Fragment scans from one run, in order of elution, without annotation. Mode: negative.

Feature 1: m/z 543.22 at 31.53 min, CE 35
(483.37, 100)
(453.17, 89)
(201.09, 59)
(380.98, 19)
(363.03, 16)
(423.37, 16)
(525.32, 11)
(393.22, 6)
(498.59, 4)
(465.20, 4)
(179.01, 4)
(511.98, 4)
(513.48, 3)
(435.40, 3)
(361.19, 3)
(497.79, 3)
(417.10, 3)
(272.91, 3)
(499.44, 3)
(303.30, 2)
(317.97, 2)
(286.39, 2)

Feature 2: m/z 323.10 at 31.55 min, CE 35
(160.94, 100)
(233.00, 81)
(305.14, 36)
(112.96, 35)
(277.03, 28)
(142.93, 27)
(100.94, 27)
(178.93, 24)
(118.99, 24)
(221.05, 17)
(202.94, 13)
(235.17, 13)
(130.81, 12)
(166.99, 9)
(275.12, 8)
(124.97, 6)
(148.97, 5)
(293.15, 5)
(155.07, 4)
(263.03, 4)
(185.11, 3)
(127.01, 2)
(250.99, 2)
(129.04, 2)
(227.15, 2)
(210.91, 2)
(94.94, 2)

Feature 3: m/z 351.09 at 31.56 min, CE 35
(305.10, 100)
(323.10, 4)
(179.04, 3)
(333.15, 2)

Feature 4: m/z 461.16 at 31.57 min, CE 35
(221.12, 100)
(299.18, 79)
(371.13, 60)
(178.94, 57)
(401.12, 34)
(341.10, 23)
(443.26, 13)
(415.13, 13)
(370.38, 12)
(136.95, 11)
(334.88, 11)
(434.05, 9)
(416.23, 9)
(365.35, 9)
(298.58, 8)
(424.41, 8)
(142.99, 7)
(417.17, 6)
(383.02, 6)
(161.05, 6)
(324.29, 6)
(281.21, 6)
(442.16, 5)
(350.90, 5)
(255.06, 5)
(414.47, 4)
(234.16, 4)
(340.04, 4)

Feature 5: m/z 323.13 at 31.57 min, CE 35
(160.96, 100)
(233.05, 74)
(112.91, 44)
(305.09, 38)
(142.97, 31)
(277.17, 29)
(100.92, 23)
(178.97, 23)
(203.11, 16)
(221.07, 15)
(118.92, 14)
(130.82, 13)
(124.99, 8)
(293.17, 7)
(235.06, 6)
(167.07, 5)
(159.05, 5)
(275.10, 5)
(155.07, 4)
(215.09, 4)
(136.97, 4)
(257.01, 4)
(263.02, 3)
(276.56, 3)
(150.98, 3)
(148.90, 3)
(245.22, 3)
(191.16, 2)

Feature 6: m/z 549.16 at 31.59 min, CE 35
(503.19, 100)
(531.36, 4)
(397.26, 3)
(331.03, 3)
(458.68, 3)
(374.98, 2)
(284.88, 2)

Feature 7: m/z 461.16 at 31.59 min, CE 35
(221.09, 100)
(178.99, 75)
(299.20, 64)
(400.86, 51)
(341.18, 34)
(370.72, 26)
(371.35, 24)
(298.48, 22)
(281.01, 18)
(442.80, 18)
(365.22, 15)
(406.36, 11)
(313.05, 9)
(143.03, 9)
(161.04, 8)
(415.03, 8)
(378.68, 8)
(314.12, 8)
(293.21, 8)
(414.10, 7)
(443.67, 6)
(158.93, 6)
(151.15, 6)
(141.98, 5)
(385.17, 5)
(404.53, 5)
(431.48, 5)
(209.05, 5)

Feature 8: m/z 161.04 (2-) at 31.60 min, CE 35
(130.92, 100)
(100.89, 80)
(113.05, 77)
(88.97, 57)
(142.98, 55)
(133.06, 39)
(83.05, 38)
(96.88, 35)
(72.93, 34)
(98.90, 24)
(84.92, 21)
(114.86, 20)
(128.97, 13)
(124.99, 11)
(117.07, 11)
(58.79, 9)
(141.39, 7)
(103.06, 7)
(75.00, 4)

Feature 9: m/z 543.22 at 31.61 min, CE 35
(483.25, 100)
(201.13, 80)
(453.30, 76)
(423.32, 33)
(525.17, 19)
(380.92, 17)
(363.13, 14)
(393.12, 9)
(512.81, 7)
(381.57, 7)
(345.14, 5)
(513.42, 5)
(499.35, 4)
(507.26, 4)
(297.11, 3)
(178.97, 3)
(227.29, 3)
(511.39, 3)
(505.23, 3)
(314.94, 2)
(405.25, 2)
(439.33, 2)
(341.34, 2)
(523.14, 2)
(489.17, 2)

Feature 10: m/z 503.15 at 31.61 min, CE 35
(341.20, 100)
(323.20, 30)
(178.90, 18)
(161.00, 16)
(221.11, 12)
(485.05, 8)
(412.71, 8)
(459.16, 8)
(413.37, 7)
(431.14, 7)
(280.32, 6)
(383.37, 5)
(263.17, 4)
(457.02, 4)
(281.13, 3)
(375.19, 3)
(483.22, 3)
(403.55, 3)
(455.51, 2)
(277.37, 2)

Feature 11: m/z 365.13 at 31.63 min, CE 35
(275.00, 100)
(203.09, 61)
(245.07, 48)
(347.04, 37)
(317.20, 27)
(305.09, 26)
(293.18, 19)
(303.12, 9)
(323.13, 9)
(321.30, 9)
(335.29, 9)
(319.37, 7)
(287.09, 6)
(160.82, 5)
(348.42, 4)
(104.68, 4)
(345.11, 4)
(233.02, 4)
(329.21, 3)
(185.24, 3)
(347.79, 3)
(241.05, 3)
(273.16, 3)
(284.13, 3)
(174.93, 3)
(246.22, 2)
(246.91, 2)
(292.12, 2)

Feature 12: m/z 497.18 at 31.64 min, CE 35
(335.18, 100)
(461.28, 72)
(478.97, 27)
(451.11, 18)
(244.99, 12)
(173.01, 12)
(317.07, 12)
(377.09, 10)
(479.58, 10)
(275.13, 7)
(409.28, 7)
(305.02, 6)
(405.68, 6)
(416.21, 5)
(453.33, 5)
(436.89, 5)
(480.55, 5)
(406.84, 4)
(371.13, 4)
(454.10, 3)
(475.14, 3)
(361.29, 3)
(417.91, 3)
(271.31, 3)
(425.32, 3)
(265.11, 2)
(272.24, 2)
(449.30, 2)

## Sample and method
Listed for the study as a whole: food metagenome, blank sample
Instrument: LTQ-FT (Thermo Fisher Scientific)
Run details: food: Honey; organism: food metagenome
Data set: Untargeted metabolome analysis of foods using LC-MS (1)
